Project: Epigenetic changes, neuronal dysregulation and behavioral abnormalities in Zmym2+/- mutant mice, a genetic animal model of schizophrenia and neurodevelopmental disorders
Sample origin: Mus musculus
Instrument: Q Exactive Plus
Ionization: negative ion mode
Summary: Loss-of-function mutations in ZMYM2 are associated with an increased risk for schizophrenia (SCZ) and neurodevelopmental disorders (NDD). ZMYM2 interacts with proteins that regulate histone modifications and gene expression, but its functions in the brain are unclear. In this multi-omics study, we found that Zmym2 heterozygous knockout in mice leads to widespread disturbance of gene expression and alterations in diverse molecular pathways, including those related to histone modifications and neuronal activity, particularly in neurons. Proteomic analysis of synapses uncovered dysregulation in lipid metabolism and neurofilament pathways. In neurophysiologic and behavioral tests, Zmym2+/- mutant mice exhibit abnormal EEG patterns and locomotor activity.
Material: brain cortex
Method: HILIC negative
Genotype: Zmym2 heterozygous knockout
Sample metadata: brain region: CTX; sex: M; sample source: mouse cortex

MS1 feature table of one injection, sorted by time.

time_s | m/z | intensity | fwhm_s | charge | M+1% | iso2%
454 | 122.976 | 5.2e5 | 2 | - | - | -
455 | 139.015 | 8.5e5 | 4 | - | - | -
455 | 124.999 | 1.8e5 | 3 | - | - | -
456 | 130.087 | 1.8e5 | 1 | - | - | -
456 | 96.970 | 3.3e5 | 3 | - | - | -
456 | 78.959 | 2.8e5 | 4 | - | - | -
457 | 94.981 | 1.3e6 | 2 | - | - | -
458 | 122.976 | 4.8e5 | 4 | - | - | -
458 | 73.030 | 3.6e5 | 4 | - | - | -
458 | 76.970 | 1.3e6 | 4 | - | - | -
458 | 94.981 | 1.3e6 | 2 | - | - | -
458 | 130.087 | 1.6e5 | 2 | - | - | -
459 | 139.015 | 8.5e5 | 2 | - | - | -
459 | 305.069 | 2.6e5 | 5 | - | - | -
460 | 611.147 | 3.5e5 | 5 | - | - | -
461 | 130.087 | 1.9e5 | 2 | - | - | -
461 | 96.960 | 1.6e5 | 5 | - | - | -
461 | 124.999 | 1.9e5 | 10 | - | - | -
461 | 123.992 | 1.8e5 | 2 | - | - | -
462 | 139.015 | 8.1e5 | 1 | - | - | -
462 | 78.959 | 3.2e5 | 2 | - | - | -
462 | 121.030 | 2.9e5 | 17 | - | - | -
462 | 94.981 | 1.2e6 | 3 | - | - | -
462 | 76.970 | 1.2e6 | 4 | - | - | -
462 | 130.087 | 1.8e5 | 2 | - | - | -
462 | 78.966 | 1.1e5 | 4 | - | - | -
463 | 73.030 | 3.3e5 | 2 | - | - | -
463 | 78.959 | 3.2e5 | 1 | - | - | -
463 | 96.976 | 2.3e5 | 9 | - | - | -
464 | 123.992 | 1.6e5 | 3 | - | - | -
464 | 139.015 | 7.8e5 | 4 | - | - | -
464 | 96.960 | 1.5e5 | 2 | - | - | -
465 | 73.030 | 3.3e5 | 2 | - | - | -
465 | 130.087 | 1.7e5 | 2 | - | - | -
465 | 94.981 | 1.4e6 | 3 | - | - | -
465 | 76.970 | 1.3e6 | 3 | - | - | -
466 | 105.019 | 1.2e5 | 16 | - | - | -
467 | 76.970 | 1.4e6 | 1 | - | - | -
467 | 73.030 | 3.3e5 | 2 | - | - | -
468 | 123.992 | 1.6e5 | 2 | - | - | -
468 | 96.976 | 2.2e5 | 2 | - | - | -
468 | 96.960 | 1.4e5 | 4 | - | - | -
469 | 94.981 | 1.2e6 | 2 | - | - | -
469 | 173.958 | 1.1e6 | 37 | - | - | -
470 | 73.030 | 3.4e5 | 4 | - | - | -
470 | 234.922 | 1.5e5 | 42 | - | - | -
470 | 139.015 | 7.7e5 | 7 | - | - | -
470 | 122.976 | 5.1e5 | 2 | - | - | -
470 | 78.959 | 4.2e5 | 1 | - | - | -
470 | 193.054 | 1.1e5 | 83 | - | - | -
470 | 94.981 | 1.3e6 | 2 | - | - | -
470 | 123.992 | 1.7e5 | 2 | - | - | -
471 | 76.970 | 1.2e6 | 4 | - | - | -
471 | 233.925 | 2.4e5 | 41 | - | - | -
471 | 96.960 | 1.4e5 | 5 | - | - | -
471 | 130.087 | 1.7e5 | 4 | - | - | -
471 | 89.024 | 1.2e6 | 11 | - | - | -
471 | 96.976 | 2.3e5 | 8 | - | - | -
471 | 124.999 | 1.6e5 | 6 | - | - | -
472 | 122.976 | 5.7e5 | 1 | - | - | -
472 | 156.944 | 5.0e5 | 46 | - | - | -
472 | 292.892 | 3.3e5 | 32 | - | - | -
472 | 146.966 | 1.6e5 | 15 | - | - | -
472 | 123.992 | 1.6e5 | 2 | - | - | -
473 | 94.981 | 1.3e6 | 2 | - | - | -
473 | 78.959 | 1.3e6 | 2 | - | - | -
473 | 96.970 | 1.0e6 | 2 | - | - | -
473 | 122.976 | 4.8e5 | 2 | - | - | -
474 | 76.970 | 1.2e6 | 3 | - | - | -
474 | 130.087 | 1.7e5 | 3 | - | - | -
474 | 133.014 | 1.7e5 | 4 | - | - | -
475 | 122.976 | 5.1e5 | 1 | 1 | 3 | -
475 | 73.030 | 3.3e5 | 6 | - | - | -
475 | 124.999 | 1.3e5 | 2 | - | - | -
475 | 94.981 | 1.2e6 | 3 | - | - | -
476 | 88.988 | 2.7e5 | 2 | - | - | -
476 | 94.981 | 1.3e6 | 3 | - | - | -
476 | 139.015 | 7.0e5 | 21 | - | - | -
476 | 122.976 | 5.7e5 | 2 | - | - | -
476 | 124.999 | 1.3e5 | 7 | - | - | -
477 | 306.077 | 1.8e5 | 4 | 1 | 11 | -
477 | 76.970 | 1.1e6 | 6 | - | - | -
477 | 168.982 | 1.2e5 | 2 | - | - | -
478 | 424.050 | 1.1e5 | 7 | - | - | -
479 | 96.960 | 1.4e6 | 2 | - | - | -
479 | 122.976 | 8.0e5 | 2 | - | - | -
479 | 133.014 | 3.7e5 | 6 | - | - | -
480 | 73.030 | 3.0e5 | 5 | - | - | -
480 | 79.027 | 1.5e5 | 6 | - | - | -
480 | 272.870 | 1.2e5 | 14 | - | - | -
480 | 232.903 | 1.2e6 | 8 | - | - | -
480 | 122.976 | 9.8e5 | 1 | - | - | -
480 | 156.937 | 4.5e5 | 6 | - | - | -
480 | 214.892 | 3.1e5 | 8 | - | - | -
480 | 121.030 | 2.8e5 | 4 | - | - | -
480 | 259.023 | 2.2e5 | 9 | - | - | -
480 | 198.918 | 1.8e5 | 7 | - | - | -
481 | 94.981 | 1.2e6 | 3 | - | - | -
481 | 76.970 | 9.2e5 | 1 | - | - | -
481 | 314.881 | 4.4e5 | 4 | - | - | -
481 | 291.031 | 2.7e5 | 6 | - | - | -
481 | 228.921 | 2.5e5 | 4 | - | - | -
481 | 112.052 | 2.4e5 | 168 | - | - | -
481 | 178.973 | 1.7e5 | 15 | - | - | -
481 | 466.813 | 1.2e5 | 6 | - | - | -
481 | 234.902 | 1.1e5 | 8 | - | - | -
481 | 254.914 | 5.5e5 | 5 | - | - | -
481 | 98.974 | 2.7e5 | 7 | - | - | -
481 | 128.035 | 2.3e5 | 2 | - | - | -
481 | 98.956 | 1.5e5 | 5 | - | - | -
482 | 158.926 | 1.1e6 | 5 | - | - | -
482 | 371.110 | 1.3e5 | 5 | 1 | 20 | -
482 | 374.847 | 2.3e5 | 4 | 1 | 22 | -
482 | 87.009 | 1.2e5 | 11 | - | - | -
482 | 99.009 | 1.1e5 | 3 | - | - | -
482 | 178.885 | 5.9e5 | 5 | - | - | -
482 | 296.870 | 5.7e5 | 4 | - | - | -
482 | 172.992 | 5.7e5 | 5 | - | - | -
482 | 196.895 | 5.5e5 | 5 | - | - | -
482 | 235.914 | 5.2e5 | 7 | - | - | -
482 | 330.880 | 3.5e5 | 7 | - | - | -
482 | 359.110 | 2.7e5 | 4 | 1 | 15 | -
482 | 80.963 | 2.7e5 | 6 | - | - | -
482 | 476.094 | 2.2e5 | 5 | - | - | -
482 | 155.002 | 2.2e5 | 9 | - | - | -
482 | 295.880 | 2.1e5 | 7 | - | - | -
482 | 324.946 | 2.1e5 | 6 | - | - | -
482 | 163.986 | 1.6e5 | 6 | - | - | -
482 | 330.902 | 1.5e5 | 8 | - | - | -
482 | 328.980 | 1.3e5 | 5 | - | - | -
482 | 222.008 | 1.2e5 | 4 | - | - | -
482 | 160.992 | 1.2e5 | 9 | - | - | -
482 | 166.966 | 1.2e5 | 9 | - | - | -
482 | 275.089 | 1.1e5 | 7 | - | - | -
482 | 314.889 | 1.0e5 | 7 | - | - | -
482 | 305.046 | 1.0e5 | 6 | - | - | -
483 | 294.881 | 1.4e6 | 6 | - | - | -
483 | 94.981 | 1.4e6 | 2 | - | - | -
483 | 312.892 | 1.2e6 | 6 | - | - | -
483 | 252.925 | 9.0e5 | 7 | - | - | -
483 | 372.858 | 6.4e5 | 7 | 1 | 21 | -
483 | 128.035 | 5.4e5 | 2 | - | - | -
483 | 175.947 | 4.9e5 | 9 | - | - | -
483 | 236.911 | 3.1e5 | 8 | - | - | -
483 | 390.869 | 2.3e5 | 6 | 1 | 25 | -
483 | 168.982 | 2.2e5 | 5 | - | - | -
483 | 313.891 | 1.9e5 | 6 | 1 | 15 | -
483 | 243.063 | 1.9e5 | 4 | 1 | 11 | -
483 | 368.836 | 1.8e5 | 9 | - | - | -
483 | 79.957 | 1.7e5 | 10 | - | - | -
483 | 140.987 | 1.7e5 | 11 | - | - | -
483 | 432.825 | 1.6e5 | 5 | 1 | 31 | -
483 | 217.977 | 1.2e5 | 4 | - | - | -
483 | 347.110 | 1.1e5 | 4 | - | - | -
483 | 229.012 | 1.1e5 | 8 | - | - | -
483 | 288.950 | 1.1e5 | 5 | - | - | -
483 | 216.929 | 2.7e5 | 9 | - | - | -
483 | 174.041 | 2.1e5 | 11 | - | - | -
483 | 223.987 | 1.7e5 | 10 | - | - | -
484 | 194.906 | 8.6e5 | 22 | - | - | -
484 | 180.982 | 5.5e5 | 14 | 1 | 4 | 6
484 | 229.047 | 4.5e5 | 4 | 1 | 9 | -
484 | 138.971 | 3.2e5 | 9 | - | - | -
484 | 247.057 | 2.9e5 | 4 | 1 | 11 | -
484 | 132.030 | 2.0e5 | 4 | - | - | -
484 | 210.992 | 1.6e5 | 12 | - | - | -
484 | 296.878 | 1.2e5 | 6 | - | - | -
484 | 99.009 | 1.2e5 | 1 | - | - | -
484 | 76.970 | 9.4e5 | 3 | - | - | -
484 | 80.964 | 2.0e5 | 1 | - | - | -
484 | 130.087 | 1.8e5 | 13 | - | - | -
484 | 121.030 | 3.0e5 | 4 | - | - | -
484 | 123.992 | 1.4e5 | 3 | - | - | -
484 | 96.966 | 1.2e5 | 1 | - | - | -
485 | 115.004 | 3.7e5 | 57 | - | - | -
485 | 96.976 | 1.3e5 | 1 | - | - | -
485 | 133.014 | 3.2e5 | 11 | - | - | -
486 | 123.992 | 1.3e5 | 3 | - | - | -
486 | 195.906 | 1.4e5 | 17 | 1 | 11 | -
486 | 317.100 | 1.3e5 | 6 | - | - | -
486 | 313.931 | 1.3e5 | 5 | - | - | -
486 | 473.082 | 1.2e5 | 6 | - | - | -
486 | 94.981 | 1.3e6 | 3 | - | - | -
486 | 76.970 | 1.0e6 | 2 | - | - | -
487 | 96.976 | 1.7e5 | 3 | - | - | -
487 | 96.009 | 3.4e5 | 3 | - | - | -
487 | 99.009 | 1.1e5 | 2 | - | - | -
488 | 94.981 | 1.3e6 | 1 | - | - | -
488 | 146.046 | 1.2e6 | 6 | - | - | -
488 | 182.046 | 5.5e5 | 6 | 1 | 10 | -
488 | 226.036 | 4.8e5 | 6 | - | - | -
488 | 122.976 | 4.8e5 | 2 | - | - | -
488 | 96.009 | 3.6e5 | 1 | 1 | 7 | -
488 | 272.884 | 2.1e5 | 17 | - | - | -
488 | 96.976 | 1.7e5 | 3 | - | - | -
488 | 99.009 | 1.1e5 | 1 | - | - | -
488 | 76.970 | 1.2e6 | 1 | - | - | -
489 | 94.981 | 1.3e6 | 2 | - | - | -
489 | 305.088 | 1.4e5 | 8 | - | - | -
489 | 108.996 | 1.4e5 | 48 | - | - | -
489 | 121.030 | 2.7e5 | 3 | - | - | -
489 | 99.009 | 1.0e5 | 1 | - | - | -
489 | 241.083 | 1.6e5 | 7 | - | - | -
490 | 341.040 | 3.5e5 | 5 | - | - | -
490 | 73.030 | 3.3e5 | 12 | - | - | -
490 | 130.087 | 1.7e5 | 9 | - | - | -
491 | 99.009 | 1.1e5 | 2 | - | - | -
492 | 133.014 | 2.3e5 | 14 | - | - | -
492 | 121.030 | 2.4e5 | 3 | - | - | -
492 | 123.992 | 1.5e5 | 7 | - | - | -
492 | 136.937 | 1.1e5 | 6 | - | - | -
492 | 76.970 | 1.2e6 | 3 | - | - | -
493 | 271.057 | 1.2e5 | 5 | - | - | -
494 | 124.999 | 1.1e5 | 13 | - | - | -
494 | 173.958 | 1.2e6 | 13 | - | - | -
494 | 174.955 | 7.4e5 | 10 | - | - | -
494 | 116.929 | 6.2e5 | 12 | - | - | -
494 | 270.935 | 1.6e5 | 51 | - | - | -
494 | 121.030 | 2.4e5 | 8 | - | - | -
495 | 76.970 | 1.2e6 | 2 | - | - | -
495 | 122.976 | 5.2e5 | 3 | - | - | -
495 | 88.988 | 2.6e5 | 14 | - | - | -
496 | 174.955 | 7.9e5 | 3 | - | - | -
496 | 94.981 | 1.2e6 | 2 | - | - | -
496 | 136.937 | 1.1e5 | 2 | - | - | -
496 | 76.970 | 1.2e6 | 2 | - | - | -
496 | 89.024 | 1.1e6 | 20 | - | - | -
497 | 139.015 | 5.6e5 | 2 | - | - | -
497 | 99.009 | 1.1e5 | 11 | - | - | -
498 | 122.976 | 5.3e5 | 2 | - | - | -
498 | 362.051 | 1.1e5 | 5 | - | - | -
499 | 94.981 | 1.2e6 | 2 | - | - | -
499 | 136.937 | 1.0e5 | 2 | - | - | -
499 | 174.955 | 8.3e5 | 6 | - | - | -
499 | 76.970 | 1.2e6 | 2 | - | - | -
500 | 136.937 | 1.1e5 | 3 | - | - | -
500 | 96.976 | 2.2e5 | 3 | - | - | -
501 | 122.976 | 5.4e5 | 2 | 1 | 4 | -
501 | 73.030 | 3.1e5 | 2 | - | - | -
501 | 130.087 | 1.7e5 | 2 | - | - | -
501 | 142.999 | 1.0e5 | 41 | - | - | -
501 | 124.999 | 1.1e5 | 5 | - | - | -
502 | 121.030 | 2.1e5 | 3 | - | - | -
503 | 94.981 | 1.3e6 | 3 | - | - | -
503 | 76.970 | 1.2e6 | 3 | - | - | -
503 | 96.976 | 2.1e5 | 3 | - | - | -
503 | 136.937 | 1.3e5 | 4 | - | - | -
503 | 123.992 | 1.2e5 | 4 | - | - | -
503 | 173.958 | 1.4e6 | 9 | - | - | -
503 | 139.015 | 5.7e5 | 44 | - | - | -
503 | 122.976 | 5.3e5 | 1 | - | - | -
504 | 122.976 | 5.7e5 | 2 | - | - | -
505 | 76.970 | 1.3e6 | 3 | - | - | -
505 | 353.005 | 3.0e5 | 5 | 1 | 9 | 3
506 | 133.014 | 1.4e5 | 40 | - | - | -
507 | 121.030 | 2.1e5 | 8 | - | - | -
508 | 122.976 | 5.5e5 | 2 | - | - | -
508 | 96.976 | 2.1e5 | 4 | - | - | -
508 | 146.966 | 1.1e5 | 27 | - | - | -
508 | 124.999 | 1.1e5 | 3 | - | - | -
509 | 94.981 | 1.4e6 | 6 | - | - | -
509 | 130.087 | 1.7e5 | 5 | - | - | -
509 | 76.970 | 1.3e6 | 1 | - | - | -
509 | 96.970 | 1.0e6 | 3 | - | - | -
509 | 122.976 | 5.5e5 | 2 | - | - | -
509 | 136.937 | 1.2e5 | 3 | - | - | -
510 | 94.981 | 1.4e6 | 2 | - | - | -
510 | 168.963 | 1.5e5 | 48 | - | - | -
511 | 174.955 | 8.8e5 | 3 | - | - | -
511 | 121.030 | 1.9e5 | 2 | - | - | -
511 | 122.976 | 5.3e5 | 3 | - | - | -
511 | 347.041 | 2.9e5 | 6 | - | - | -
511 | 187.025 | 1.3e5 | 5 | 1 | 9 | -
512 | 205.036 | 7.1e5 | 5 | 1 | 8 | -
512 | 76.970 | 1.3e6 | 2 | - | - | -
513 | 94.981 | 1.3e6 | 3 | - | - | -
513 | 96.976 | 2.1e5 | 4 | - | - | -
514 | 122.976 | 5.6e5 | 1 | - | - | -
515 | 78.959 | 1.2e6 | 3 | - | - | -
515 | 121.030 | 2.1e5 | 3 | - | - | -
515 | 76.970 | 1.3e6 | 3 | - | - | -
515 | 130.087 | 1.6e5 | 1 | - | - | -
515 | 96.976 | 2.1e5 | 4 | - | - | -
515 | 123.992 | 1.1e5 | 3 | - | - | -
516 | 121.030 | 1.9e5 | 2 | - | - | -
516 | 73.030 | 3.1e5 | 17 | - | - | -
517 | 174.955 | 9.8e5 | 13 | - | - | -
517 | 130.087 | 1.7e5 | 3 | - | - | -
517 | 96.960 | 1.4e5 | 4 | - | - | -
518 | 172.992 | 1.5e5 | 33 | 1 | 8 | -
518 | 175.025 | 1.2e5 | 6 | - | - | -
519 | 157.014 | 1.5e5 | 5 | - | - | -
519 | 123.992 | 1.2e5 | 31 | - | - | -
519 | 122.976 | 6.0e5 | 5 | - | - | -
519 | 186.974 | 3.1e5 | 114 | - | - | -
519 | 111.009 | 6.2e5 | 2 | - | - | -
519 | 96.970 | 6.7e5 | 8 | - | - | -
520 | 129.019 | 1.7e5 | 2 | - | - | -
520 | 130.087 | 1.6e5 | 3 | - | - | -
520 | 122.976 | 5.0e5 | 2 | - | - | -
521 | 76.970 | 1.3e6 | 2 | - | - | -
521 | 96.960 | 1.4e5 | 6 | - | - | -
522 | 130.087 | 1.6e5 | 2 | - | - | -
523 | 136.937 | 1.4e5 | 8 | - | - | -
523 | 76.970 | 1.4e6 | 3 | - | - | -
524 | 191.009 | 1.9e5 | 6 | - | - | -
525 | 136.937 | 1.7e5 | 2 | - | - | -
525 | 96.960 | 1.3e5 | 3 | - | - | -
525 | 112.012 | 1.0e6 | 2 | - | - | -
525 | 172.966 | 1.1e5 | 14 | - | - | -
526 | 125.024 | 2.7e5 | 3 | - | - | -
526 | 130.999 | 1.8e5 | 2 | - | - | -
526 | 111.005 | 1.8e5 | 4 | - | - | -
526 | 136.937 | 1.6e5 | 1 | - | - | -
526 | 174.993 | 1.3e5 | 164 | - | - | -
526 | 191.029 | 3.8e5 | 6 | - | - | -
526 | 191.027 | 3.3e5 | 3 | - | - | -
526 | 111.013 | 1.9e5 | 5 | - | - | -
526 | 113.013 | 1.9e5 | 5 | - | - | -
526 | 111.012 | 1.4e5 | 4 | - | - | -
527 | 294.994 | 1.1e5 | 4 | - | - | -
527 | 96.976 | 2.4e5 | 12 | - | - | -
527 | 73.030 | 3.2e5 | 9 | - | - | -
528 | 217.003 | 1.4e6 | 256 | 1 | 7 | -
528 | 94.981 | 1.4e6 | 1 | - | - | -
528 | 205.036 | 5.3e5 | 6 | 1 | 9 | -
528 | 136.937 | 1.9e5 | 2 | - | - | -
528 | 228.976 | 1.2e5 | 5 | - | - | -
528 | 125.024 | 3.4e5 | 2 | 1 | 7 | -
528 | 118.993 | 2.0e5 | 205 | - | - | -
528 | 147.030 | 6.2e5 | 6 | - | - | -
528 | 190.764 | 1.9e5 | 6 | - | - | -
528 | 191.274 | 1.1e5 | 6 | - | - | -
528 | 130.999 | 2.2e5 | 4 | - | - | -
528 | 101.024 | 1.4e5 | 10 | - | - | -
529 | 73.030 | 3.0e5 | 1 | - | - | -
529 | 119.017 | 1.2e5 | 138 | - | - | -
529 | 89.024 | 1.1e6 | 7 | - | - | -
529 | 130.087 | 1.9e5 | 8 | - | - | -
530 | 73.030 | 3.5e5 | 1 | - | - | -
530 | 136.937 | 1.8e5 | 5 | - | - | -
531 | 78.959 | 6.8e5 | 2 | - | - | -
531 | 73.030 | 3.7e5 | 14 | - | - | -
531 | 117.019 | 3.7e5 | 16 | 1 | 6 | -
531 | 122.976 | 5.0e5 | 2 | - | - | -
531 | 226.987 | 4.1e5 | 5 | 1 | 6 | 5
532 | 96.970 | 5.0e5 | 8 | 1 | 3 | -
532 | 96.960 | 1.5e5 | 9 | - | - | -
532 | 172.950 | 1.0e5 | 3 | - | - | -
533 | 122.976 | 5.1e5 | 1 | - | - | -
533 | 94.981 | 1.3e6 | 2 | - | - | -
533 | 78.959 | 6.4e5 | 2 | - | - | -
535 | 78.959 | 6.1e5 | 3 | - | - | -
535 | 130.087 | 1.8e5 | 7 | - | - | -
535 | 121.030 | 1.8e5 | 2 | - | - | -
535 | 80.965 | 1.3e5 | 3 | - | - | -
535 | 172.950 | 1.2e5 | 9 | - | - | -
536 | 122.976 | 4.9e5 | 4 | - | - | -
536 | 96.976 | 2.2e5 | 3 | - | - | -
536 | 136.937 | 1.2e5 | 1 | - | - | -
537 | 80.965 | 2.5e5 | 1 | - | - | -
537 | 129.020 | 1.2e6 | 6 | - | - | -
537 | 78.959 | 5.8e5 | 2 | - | - | -
537 | 96.970 | 4.2e5 | 5 | - | - | -
538 | 94.981 | 1.3e6 | 1 | - | - | -
538 | 71.014 | 2.3e5 | 65 | 1 | 5 | -
539 | 168.963 | 1.4e5 | 38 | - | - | -
539 | 96.960 | 1.4e5 | 4 | - | - | -
539 | 96.976 | 2.2e5 | 2 | - | - | -
539 | 136.937 | 1.4e5 | 3 | - | - | -
540 | 80.965 | 5.5e5 | 3 | - | - | -
540 | 122.976 | 5.3e5 | 2 | - | - | -
540 | 78.959 | 5.7e5 | 2 | - | - | -
541 | 94.981 | 1.3e6 | 3 | - | - | -
541 | 76.970 | 1.2e6 | 1 | - | - | -
541 | 96.976 | 2.0e5 | 1 | - | - | -
541 | 172.950 | 1.2e5 | 4 | - | - | -
541 | 130.087 | 1.7e5 | 4 | - | - | -
542 | 76.970 | 1.4e6 | 2 | - | - | -
542 | 122.976 | 4.8e5 | 1 | - | - | -
543 | 78.959 | 5.9e5 | 3 | - | - | -
543 | 96.970 | 3.6e5 | 7 | - | - | -
544 | 80.965 | 1.5e5 | 6 | - | - | -
544 | 89.025 | 9.7e5 | 2 | - | - | -
544 | 78.959 | 5.4e5 | 6 | - | - | -
544 | 122.976 | 5.0e5 | 2 | - | - | -
545 | 96.976 | 2.2e5 | 2 | - | - | -
545 | 96.960 | 1.5e5 | 6 | - | - | -
546 | 136.937 | 1.5e5 | 4 | - | - | -
546 | 140.987 | 1.0e5 | 3 | - | - | -
547 | 89.025 | 9.7e5 | 2 | - | - | -
547 | 121.030 | 1.9e5 | 18 | - | - | -
547 | 139.015 | 3.3e5 | 1 | - | - | -
547 | 224.971 | 1.2e5 | 6 | 1 | 15 | -
548 | 130.087 | 1.7e5 | 6 | - | - | -
549 | 96.976 | 2.1e5 | 7 | - | - | -
549 | 96.960 | 1.5e5 | 6 | - | - | -
550 | 122.976 | 5.6e5 | 2 | - | - | -
550 | 174.955 | 1.1e6 | 27 | - | - | -
551 | 94.981 | 1.4e6 | 2 | - | - | -
